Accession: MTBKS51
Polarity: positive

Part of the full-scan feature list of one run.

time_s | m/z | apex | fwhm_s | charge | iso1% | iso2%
1018 | 659.606 | 7.3e1 | 4 | - | - | -
1018 | 630.466 | 6.0e1 | 3 | - | - | -
1018 | 377.305 | 5.3e1 | 2 | - | - | -
1019 | 557.457 | 1.4e2 | 5 | - | - | -
1019 | 692.685 | 8.1e1 | 4 | - | - | -
1019 | 639.641 | 5.5e1 | 3 | - | - | -
1020 | 491.423 | 1.2e2 | 3 | - | - | -
1020 | 703.528 | 9.7e1 | 8 | - | - | -
1020 | 514.523 | 5.6e1 | 11 | - | - | -
1020 | 707.700 | 4.2e1 | 6 | - | - | -
1020 | 627.518 | 1.1e2 | 7 | - | - | -
1020 | 481.428 | 1.1e2 | 4 | - | - | -
1020 | 226.181 | 9.1e1 | 4 | - | - | -
1020 | 322.307 | 7.9e1 | 3 | - | - | -
1020 | 741.616 | 6.8e1 | 5 | - | - | -
1020 | 673.623 | 6.8e1 | 5 | - | - | -
1020 | 193.159 | 6.6e1 | 2 | - | - | -
1020 | 431.331 | 5.9e1 | 5 | - | - | -
1021 | 567.552 | 1.4e2 | 7 | - | - | -
1021 | 686.634 | 1.3e2 | 6 | - | - | -
1021 | 655.551 | 1.2e2 | 7 | - | - | -
1021 | 597.599 | 1.1e2 | 12 | - | - | -
1021 | 541.429 | 1.0e2 | 9 | - | - | -
1021 | 726.622 | 9.7e1 | 4 | - | - | -
1021 | 611.508 | 9.3e1 | 4 | - | - | -
1021 | 384.345 | 8.4e1 | 8 | - | - | -
1021 | 713.588 | 8.3e1 | 3 | - | - | -
1021 | 582.472 | 8.2e1 | 4 | - | - | -
1021 | 469.432 | 8.1e1 | 6 | - | - | -
1021 | 392.299 | 7.7e1 | 10 | - | - | -
1021 | 456.432 | 7.1e1 | 3 | - | - | -
1021 | 732.693 | 6.3e1 | 5 | - | - | -
1021 | 469.347 | 6.1e1 | 6 | - | - | -
1021 | 734.720 | 4.7e1 | 5 | - | - | -
1021 | 599.511 | 1.5e2 | 11 | - | - | -
1021 | 504.440 | 1.5e2 | 5 | - | - | -
1021 | 545.464 | 1.4e2 | 18 | - | - | -
1021 | 559.474 | 1.4e2 | 5 | - | - | -
1021 | 479.424 | 1.4e2 | 36 | - | - | -
1021 | 654.576 | 1.4e2 | 7 | - | - | -
1021 | 476.408 | 1.3e2 | 26 | - | - | -
1021 | 473.364 | 1.1e2 | 12 | - | - | -
1021 | 406.326 | 1.1e2 | 5 | - | - | -
1021 | 467.424 | 1.0e2 | 9 | - | - | -
1021 | 514.420 | 9.8e1 | 19 | - | - | -
1021 | 555.554 | 9.6e1 | 36 | - | - | -
1021 | 423.346 | 9.3e1 | 11 | - | - | -
1021 | 437.377 | 9.2e1 | 8 | - | - | -
1021 | 352.305 | 8.2e1 | 13 | - | - | -
1021 | 716.680 | 7.8e1 | 6 | - | - | -
1021 | 790.578 | 7.6e1 | 9 | - | - | -
1021 | 471.355 | 7.5e1 | 4 | - | - | -
1021 | 499.497 | 5.3e1 | 3 | - | - | -
1021 | 757.590 | 4.2e1 | 5 | - | - | -
1021 | 251.183 | 3.8e1 | 10 | - | - | -
1022 | 312.324 | 1.5e2 | 3 | - | - | -
1022 | 640.563 | 1.5e2 | 4 | - | - | -
1022 | 702.522 | 1.3e2 | 4 | - | - | -
1022 | 668.594 | 1.3e2 | 6 | - | - | -
1022 | 699.588 | 1.3e2 | 6 | - | - | -
1022 | 645.586 | 1.2e2 | 5 | - | - | -
1022 | 651.639 | 1.1e2 | 5 | - | - | -
1022 | 746.550 | 9.6e1 | 5 | - | - | -
1022 | 411.353 | 9.0e1 | 13 | - | - | -
1022 | 540.426 | 8.3e1 | 7 | - | - | -
1022 | 556.562 | 8.0e1 | 8 | - | - | -
1022 | 336.296 | 6.5e1 | 11 | - | - | -
1022 | 367.310 | 6.5e1 | 20 | - | - | -
1022 | 612.620 | 6.1e1 | 3 | - | - | -
1022 | 598.617 | 5.4e1 | 9 | - | - | -
1022 | 681.680 | 5.2e1 | 5 | - | - | -
1022 | 547.475 | 1.5e2 | 3 | - | - | -
1022 | 424.363 | 1.4e2 | 35 | - | - | -
1022 | 759.203 | 1.3e2 | 16 | - | - | -
1022 | 465.404 | 1.3e2 | 26 | - | - | -
1022 | 511.491 | 1.3e2 | 5 | - | - | -
1022 | 661.617 | 1.3e2 | 10 | - | - | -
1022 | 483.447 | 1.1e2 | 3 | - | - | -
1022 | 394.333 | 9.5e1 | 12 | - | - | -
1022 | 397.337 | 9.4e1 | 8 | - | - | -
1022 | 500.403 | 8.6e1 | 10 | - | - | -
1022 | 660.488 | 7.3e1 | 7 | - | - | -
1022 | 409.353 | 6.1e1 | 7 | - | - | -
1022 | 412.381 | 6.0e1 | 9 | - | - | -
1022 | 832.634 | 5.5e1 | 4 | - | - | -
1022 | 368.306 | 5.4e1 | 17 | - | - | -
1023 | 613.511 | 1.5e2 | 7 | - | - | -
1023 | 626.544 | 1.4e2 | 5 | - | - | -
1023 | 568.462 | 1.4e2 | 9 | - | - | -
1023 | 649.626 | 1.3e2 | 8 | - | - | -
1023 | 463.392 | 1.3e2 | 6 | - | - | -
1023 | 497.464 | 1.2e2 | 5 | - | - | -
1023 | 704.687 | 1.1e2 | 7 | - | - | -
1023 | 702.667 | 1.1e2 | 27 | - | - | -
1023 | 460.372 | 8.0e1 | 10 | - | - | -
1023 | 689.515 | 7.6e1 | 5 | - | - | -
1023 | 623.505 | 7.5e1 | 7 | - | - | -
1023 | 533.365 | 6.7e1 | 4 | - | - | -
1023 | 717.673 | 6.2e1 | 6 | - | - | -
1023 | 432.343 | 4.7e1 | 3 | - | - | -
1023 | 530.450 | 1.5e2 | 22 | - | - | -
1023 | 503.410 | 1.4e2 | 9 | - | - | -
1023 | 513.409 | 1.2e2 | 7 | - | - | -
1023 | 475.387 | 1.2e2 | 36 | - | - | -
1023 | 425.374 | 9.2e1 | 10 | - | - | -
1023 | 446.337 | 8.1e1 | 4 | - | - | -
1023 | 724.632 | 7.4e1 | 5 | - | - | -
1023 | 149.027 | 4.7e1 | 5 | - | - | -
1024 | 498.490 | 1.3e2 | 27 | - | - | -
1024 | 441.351 | 1.3e2 | 6 | - | - | -
1024 | 450.398 | 1.2e2 | 4 | - | - | -
1024 | 647.606 | 1.2e2 | 13 | - | - | -
1024 | 488.400 | 1.1e2 | 8 | - | - | -
1024 | 740.628 | 9.2e1 | 11 | - | - | -
1024 | 583.471 | 8.6e1 | 4 | - | - | -
1024 | 481.322 | 8.5e1 | 5 | - | - | -
1024 | 570.586 | 8.2e1 | 17 | - | - | -
1024 | 513.510 | 6.4e1 | 12 | - | - | -
1024 | 653.659 | 5.7e1 | 3 | - | - | -
1024 | 451.387 | 1.3e2 | 12 | - | - | -
1024 | 569.463 | 1.1e2 | 17 | - | - | -
1024 | 760.208 | 1.0e2 | 10 | - | - | -
1024 | 540.437 | 1.0e2 | 5 | - | - | -
1024 | 380.324 | 1.0e2 | 20 | - | - | -
1024 | 420.347 | 8.1e1 | 7 | - | - | -
1024 | 381.319 | 7.7e1 | 10 | - | - | -
1024 | 667.671 | 6.5e1 | 7 | - | - | -
1024 | 679.670 | 6.4e1 | 6 | - | - | -
1024 | 619.417 | 6.1e1 | 8 | - | - | -
1024 | 784.632 | 4.9e1 | 5 | - | - | -
1024 | 749.510 | 4.1e1 | 7 | - | - | -
1025 | 490.423 | 1.5e2 | 49 | - | - | -
1025 | 658.609 | 1.5e2 | 13 | - | - | -
1025 | 449.374 | 1.3e2 | 99 | - | - | -
1025 | 484.479 | 8.4e1 | 6 | 1 | 43 | -
1025 | 460.379 | 8.1e1 | 10 | - | - | -
1025 | 426.388 | 7.4e1 | 4 | - | - | -
1025 | 644.476 | 7.0e1 | 7 | - | - | -
1025 | 368.309 | 5.8e1 | 9 | - | - | -
1025 | 382.325 | 5.2e1 | 5 | - | - | -
1025 | 631.574 | 1.4e2 | 10 | - | - | -
1025 | 598.514 | 1.3e2 | 5 | - | - | -
1025 | 690.658 | 1.3e2 | 8 | 1 | 67 | -
1025 | 688.649 | 1.2e2 | 14 | 1 | 53 | -
1025 | 393.314 | 1.2e2 | 6 | - | - | -
1025 | 703.536 | 8.3e1 | 2 | - | - | -
1025 | 714.567 | 7.4e1 | 7 | - | - | -
1025 | 672.513 | 7.3e1 | 7 | - | - | -
1025 | 352.300 | 5.3e1 | 6 | - | - | -
1025 | 427.391 | 5.0e1 | 9 | - | - | -
1025 | 612.174 | 3.9e1 | 7 | - | - | -
1026 | 635.602 | 1.5e2 | 7 | - | - | -
1026 | 487.378 | 1.5e2 | 6 | - | - | -
1026 | 617.557 | 1.3e2 | 6 | - | - | -
1026 | 448.377 | 1.1e2 | 37 | - | - | -
1026 | 499.393 | 1.0e2 | 24 | - | - | -
1026 | 717.544 | 6.5e1 | 11 | - | - | -
1026 | 706.703 | 6.5e1 | 5 | - | - | -
1026 | 589.531 | 1.5e2 | 9 | - | - | -
1026 | 450.394 | 1.3e2 | 41 | - | - | -
1026 | 439.387 | 1.1e2 | 7 | - | - | -
1026 | 704.674 | 1.1e2 | 9 | - | - | -
1026 | 744.577 | 1.1e2 | 10 | - | - | -
1026 | 637.633 | 9.4e1 | 5 | - | - | -
1026 | 536.158 | 7.8e1 | 12 | - | - | -
1026 | 718.687 | 7.1e1 | 19 | - | - | -
1026 | 354.285 | 7.1e1 | 13 | - | - | -
1026 | 458.363 | 6.6e1 | 4 | - | - | -
1026 | 427.300 | 3.5e1 | 4 | - | - | -
1027 | 640.551 | 1.5e2 | 4 | - | - | -
1027 | 638.642 | 1.5e2 | 6 | - | - | -
1027 | 543.438 | 1.4e2 | 64 | - | - | -
1027 | 495.451 | 1.4e2 | 19 | - | - | -
1027 | 702.532 | 1.4e2 | 12 | - | - | -
1027 | 531.453 | 1.2e2 | 9 | - | - | -
1027 | 515.417 | 1.1e2 | 7 | - | - | -
1027 | 500.412 | 7.8e1 | 3 | - | - | -
1027 | 395.328 | 7.8e1 | 8 | - | - | -
1027 | 612.621 | 6.8e1 | 3 | - | - | -
1027 | 499.492 | 5.5e1 | 7 | - | - | -
1027 | 654.573 | 1.5e2 | 6 | - | - | -
1027 | 516.438 | 1.4e2 | 10 | - | - | -
1027 | 481.436 | 1.3e2 | 17 | - | - | -
1027 | 489.400 | 1.2e2 | 9 | - | - | -
1027 | 273.166 | 1.1e2 | 45 | - | - | -
1027 | 379.300 | 1.1e2 | 36 | - | - | -
1027 | 408.353 | 1.1e2 | 22 | - | - | -
1027 | 746.549 | 1.0e2 | 17 | - | - | -
1027 | 706.687 | 9.1e1 | 6 | - | - | -
1027 | 397.333 | 8.5e1 | 5 | - | - | -
1027 | 730.692 | 7.5e1 | 10 | - | - | -
1027 | 584.594 | 7.3e1 | 4 | - | - | -
1027 | 456.446 | 6.2e1 | 15 | - | - | -
1027 | 322.292 | 4.2e1 | 18 | - | - | -
1028 | 491.419 | 1.3e2 | 37 | - | - | -
1028 | 623.611 | 1.3e2 | 13 | - | - | -
1028 | 463.386 | 1.2e2 | 6 | - | - | -
1028 | 655.559 | 1.1e2 | 10 | - | - | -
1028 | 638.540 | 1.0e2 | 6 | - | - | -
1028 | 407.327 | 9.2e1 | 13 | - | - | -
1028 | 497.379 | 5.3e1 | 9 | - | - | -
1028 | 539.514 | 1.5e2 | 7 | - | - | -
1028 | 557.450 | 1.4e2 | 29 | - | - | -
1028 | 698.606 | 1.4e2 | 3 | - | - | -
1028 | 437.374 | 1.1e2 | 14 | - | - | -
1028 | 527.526 | 7.4e1 | 17 | - | - | -
1028 | 409.345 | 6.1e1 | 7 | - | - | -
1028 | 788.599 | 5.8e1 | 6 | - | - | -
1028 | 703.670 | 5.5e1 | 7 | - | - | -
1028 | 416.305 | 4.6e1 | 3 | - | - | -
1029 | 493.435 | 1.4e2 | 30 | - | - | -
1029 | 645.595 | 1.2e2 | 8 | - | - | -
1029 | 740.639 | 1.0e2 | 6 | - | - | -
1029 | 514.426 | 8.9e1 | 7 | - | - | -
1029 | 555.442 | 8.8e1 | 6 | - | - | -
1029 | 742.675 | 6.1e1 | 5 | - | - | -
1029 | 732.703 | 5.3e1 | 6 | - | - | -
1029 | 771.590 | 5.1e1 | 4 | - | - | -
1029 | 418.327 | 4.3e1 | 4 | - | - | -
1029 | 103.959 | 4.2e1 | 7 | - | - | -
1029 | 793.514 | 3.7e1 | 6 | - | - | -
1029 | 464.409 | 1.5e2 | 24 | - | - | -
1029 | 702.528 | 1.3e2 | 7 | - | - | -
1029 | 569.448 | 1.1e2 | 6 | - | - | -
1029 | 596.477 | 9.4e1 | 5 | - | - | -
1029 | 616.452 | 9.3e1 | 9 | - | - | -
1029 | 541.535 | 9.2e1 | 8 | - | - | -
1029 | 680.680 | 8.6e1 | 4 | - | - | -
1029 | 653.674 | 5.6e1 | 4 | - | - | -
1030 | 505.435 | 1.4e2 | 80 | - | - | -
1030 | 663.635 | 1.3e2 | 18 | - | - | -
1030 | 446.351 | 9.5e1 | 3 | - | - | -
1030 | 694.693 | 8.8e1 | 4 | - | - | -
1030 | 426.394 | 8.4e1 | 11 | - | - | -
1030 | 790.564 | 7.1e1 | 6 | - | - | -
1030 | 402.289 | 6.2e1 | 14 | - | - | -
1030 | 513.513 | 5.9e1 | 5 | - | - | -
1030 | 412.374 | 5.3e1 | 4 | - | - | -
1030 | 392.288 | 5.3e1 | 5 | - | - | -
1030 | 706.499 | 4.3e1 | 5 | - | - | -
1031 | 584.489 | 1.5e2 | 10 | - | - | -
1031 | 517.432 | 1.4e2 | 19 | - | - | -
1031 | 473.360 | 1.4e2 | 6 | - | - | -
1031 | 443.329 | 1.2e2 | 16 | - | - | -
1031 | 641.553 | 1.2e2 | 8 | - | - | -
1031 | 501.396 | 1.0e2 | 39 | - | - | -
1031 | 696.629 | 9.8e1 | 7 | - | - | -
1031 | 421.339 | 8.8e1 | 12 | - | - | -
1031 | 405.306 | 8.7e1 | 5 | - | - | -
1031 | 460.373 | 8.4e1 | 14 | - | - | -
1031 | 708.697 | 7.0e1 | 4 | - | - | -
1031 | 725.617 | 6.8e1 | 4 | - | - | -
1031 | 472.374 | 6.6e1 | 12 | - | - | -
1031 | 772.591 | 4.6e1 | 4 | - | - | -
1031 | 533.467 | 1.5e2 | 23 | - | - | -
1031 | 643.561 | 1.4e2 | 7 | - | - | -
1031 | 461.375 | 1.4e2 | 9 | - | - | -
1031 | 652.648 | 1.3e2 | 23 | - | - | -
1031 | 559.478 | 1.2e2 | 4 | - | - | -
1031 | 420.333 | 1.1e2 | 12 | - | - | -
1031 | 499.398 | 9.1e1 | 3 | - | - | -
1031 | 381.318 | 8.1e1 | 22 | - | - | -
1031 | 749.526 | 6.9e1 | 2 | - | - | -
1031 | 660.487 | 6.2e1 | 4 | - | - | -
1031 | 384.349 | 4.9e1 | 6 | - | - | -
1032 | 436.380 | 1.1e2 | 39 | - | - | -
1032 | 434.364 | 7.1e1 | 32 | - | - | -
1032 | 731.477 | 1.3e2 | 5 | - | - | -
1032 | 712.619 | 1.2e2 | 11 | - | - | -
1032 | 335.276 | 1.2e2 | 25 | - | - | -
1032 | 597.594 | 1.1e2 | 6 | - | - | -
1032 | 379.304 | 1.1e2 | 3 | - | - | -
1032 | 447.349 | 9.4e1 | 9 | - | - | -
1032 | 397.340 | 7.6e1 | 5 | - | - | -
1032 | 146.982 | 6.5e1 | 22 | - | - | -
1032 | 433.347 | 6.2e1 | 16 | - | - | -
1032 | 444.342 | 5.9e1 | 10 | - | - | -
1032 | 428.405 | 5.5e1 | 4 | - | - | -
1032 | 427.384 | 4.2e1 | 4 | - | - | -
1032 | 149.025 | 3.7e1 | 8 | - | - | -
1033 | 640.564 | 1.5e2 | 3 | - | - | -
1033 | 519.450 | 1.5e2 | 48 | - | - | -
1033 | 575.515 | 1.4e2 | 12 | - | - | -
1033 | 627.533 | 1.2e2 | 7 | - | - | -
1033 | 502.420 | 1.2e2 | 44 | - | - | -
1033 | 680.462 | 1.1e2 | 7 | - | - | -
1033 | 503.419 | 1.1e2 | 7 | - | - | -
1033 | 273.165 | 1.1e2 | 5 | - | - | -
1033 | 583.588 | 9.9e1 | 4 | - | - | -
1033 | 610.171 | 6.6e1 | 4 | - | - | -
1033 | 653.666 | 5.7e1 | 3 | - | - | -
1033 | 715.557 | 4.6e1 | 6 | - | - | -
1033 | 339.335 | 3.4e1 | 4 | - | - | -
1033 | 659.607 | 9.6e1 | 15 | - | - | -
1033 | 555.553 | 9.2e1 | 19 | - | - | -
1033 | 568.462 | 8.8e1 | 5 | - | - | -
1033 | 541.426 | 7.6e1 | 4 | - | - | -
1033 | 705.676 | 6.0e1 | 8 | - | - | -
1033 | 789.590 | 5.3e1 | 5 | - | - | -
1033 | 500.502 | 4.6e1 | 4 | - | - | -
1033 | 215.125 | 4.5e1 | 9 | - | - | -
1033 | 744.724 | 4.2e1 | 7 | - | - | -
1034 | 678.659 | 1.4e2 | 6 | - | - | -
1034 | 487.374 | 1.3e2 | 26 | - | - | -
1034 | 453.402 | 1.1e2 | 30 | - | - | -
1034 | 474.386 | 1.0e2 | 15 | - | - | -
1034 | 456.437 | 8.1e1 | 9 | - | - | -
1034 | 383.328 | 7.0e1 | 18 | - | - | -
1034 | 720.715 | 6.8e1 | 3 | - | - | -
1034 | 716.531 | 6.5e1 | 5 | - | - | -
1034 | 434.370 | 6.5e1 | 7 | - | - | -
1034 | 392.296 | 5.6e1 | 4 | - | - | -
1034 | 530.447 | 1.5e2 | 8 | - | - | -
1034 | 654.583 | 1.4e2 | 5 | - | - | -
1034 | 624.531 | 9.6e1 | 5 | - | - | -
1034 | 542.561 | 6.0e1 | 3 | - | - | -
1035 | 589.524 | 1.5e2 | 6 | - | - | -
1035 | 519.452 | 1.5e2 | 19 | - | - | -
1035 | 658.612 | 1.5e2 | 6 | - | - | -
1035 | 450.396 | 1.4e2 | 26 | - | - | -
1035 | 616.457 | 1.1e2 | 3 | - | - | -
1035 | 515.422 | 9.3e1 | 4 | - | - | -
1035 | 371.280 | 8.3e1 | 5 | - | - | -
1035 | 727.616 | 8.0e1 | 4 | - | - | -
1035 | 703.659 | 6.2e1 | 5 | - | - | -
1035 | 406.332 | 5.9e1 | 12 | - | - | -
1035 | 485.479 | 4.6e1 | 7 | - | - | -
1035 | 539.517 | 1.6e2 | 24 | - | - | -
1035 | 547.482 | 1.5e2 | 17 | - | - | -
1035 | 451.391 | 1.3e2 | 15 | - | - | -
1035 | 601.530 | 1.2e2 | 5 | - | - | -
1035 | 488.404 | 1.1e2 | 14 | - | - | -
1035 | 675.639 | 9.1e1 | 15 | - | - | -
1035 | 421.345 | 8.5e1 | 5 | - | - | -
1035 | 405.311 | 8.4e1 | 28 | - | - | -
1035 | 425.370 | 8.2e1 | 7 | - | - | -
1035 | 694.694 | 7.6e1 | 6 | - | - | -
1035 | 412.379 | 6.7e1 | 11 | - | - | -
1035 | 788.600 | 6.3e1 | 3 | - | - | -
1035 | 428.414 | 4.8e1 | 3 | - | - | -
1036 | 617.556 | 1.3e2 | 4 | - | - | -
1036 | 704.666 | 1.1e2 | 2 | - | - | -
1036 | 569.567 | 9.6e1 | 12 | - | - | -
1036 | 672.623 | 1.3e2 | 4 | - | - | -
1036 | 682.600 | 1.2e2 | 5 | - | - | -
1036 | 742.624 | 9.9e1 | 4 | - | - | -
1036 | 439.385 | 9.9e1 | 12 | - | - | -
1036 | 730.694 | 5.6e1 | 3 | - | - | -
1037 | 688.643 | 1.4e2 | 12 | - | - | -
1037 | 391.288 | 1.2e2 | 5 | - | - | -
1037 | 658.489 | 1.2e2 | 4 | - | - | -
1037 | 489.404 | 1.1e2 | 5 | - | - | -
1037 | 651.631 | 1.1e2 | 8 | - | - | -
1037 | 569.453 | 8.4e1 | 4 | - | - | -
1037 | 554.440 | 8.1e1 | 7 | - | - | -
1037 | 638.525 | 7.9e1 | 7 | - | - | -
1037 | 679.662 | 7.3e1 | 7 | - | - | -
1037 | 313.232 | 7.3e1 | 26 | - | - | -
1037 | 732.708 | 6.1e1 | 4 | - | - | -
1037 | 403.297 | 6.0e1 | 11 | - | - | -
1037 | 736.655 | 4.1e1 | 4 | - | - | -
1037 | 516.437 | 1.3e2 | 13 | - | - | -
1037 | 502.427 | 1.2e2 | 4 | - | - | -
1037 | 740.659 | 7.9e1 | 6 | - | - | -
1037 | 533.353 | 7.8e1 | 13 | - | - | -
1037 | 570.581 | 7.0e1 | 8 | - | - | -
1037 | 542.547 | 6.7e1 | 7 | - | - | -
1037 | 398.361 | 5.5e1 | 5 | - | - | -
1037 | 418.325 | 5.2e1 | 7 | - | - | -
1037 | 458.363 | 5.0e1 | 6 | - | - | -
1037 | 621.407 | 4.9e1 | 5 | - | - | -
1037 | 291.251 | 4.5e1 | 13 | - | - | -
1037 | 432.343 | 4.4e1 | 5 | - | - | -
1037 | 717.681 | 4.3e1 | 6 | - | - | -
1037 | 358.262 | 4.2e1 | 8 | - | - | -
1038 | 567.546 | 1.5e2 | 7 | - | - | -
1038 | 553.532 | 1.4e2 | 4 | - | - | -
1038 | 631.571 | 1.3e2 | 6 | - | - | -
1038 | 513.407 | 1.2e2 | 15 | - | - | -
1038 | 481.431 | 1.2e2 | 6 | - | - | -
1038 | 671.571 | 1.1e2 | 5 | - | - | -
1038 | 613.516 | 1.1e2 | 4 | - | - | -
1038 | 461.367 | 1.0e2 | 4 | - | - | -
1038 | 611.615 | 9.6e1 | 6 | - | - | -
1038 | 659.504 | 8.3e1 | 12 | - | - | -
1038 | 680.680 | 7.8e1 | 3 | - | - | -
1038 | 685.589 | 1.2e2 | 4 | - | - | -
1038 | 273.168 | 1.2e2 | 8 | - | - | -
1038 | 718.683 | 8.9e1 | 4 | - | - | -
1038 | 744.565 | 8.1e1 | 17 | - | - | -
1038 | 527.518 | 7.7e1 | 4 | - | - | -
1038 | 610.179 | 6.4e1 | 6 | - | - | -
1038 | 689.511 | 6.3e1 | 4 | - | - | -
1039 | 507.450 | 1.5e2 | 13 | - | - | -
1039 | 629.541 | 1.3e2 | 11 | - | - | -
1039 | 451.390 | 1.2e2 | 28 | - | - | -
1039 | 408.350 | 9.8e1 | 15 | - | - | -
1039 | 688.186 | 8.5e1 | 8 | - | - | -
1039 | 513.507 | 6.8e1 | 8 | - | - | -
1039 | 528.545 | 6.7e1 | 2 | - | - | -
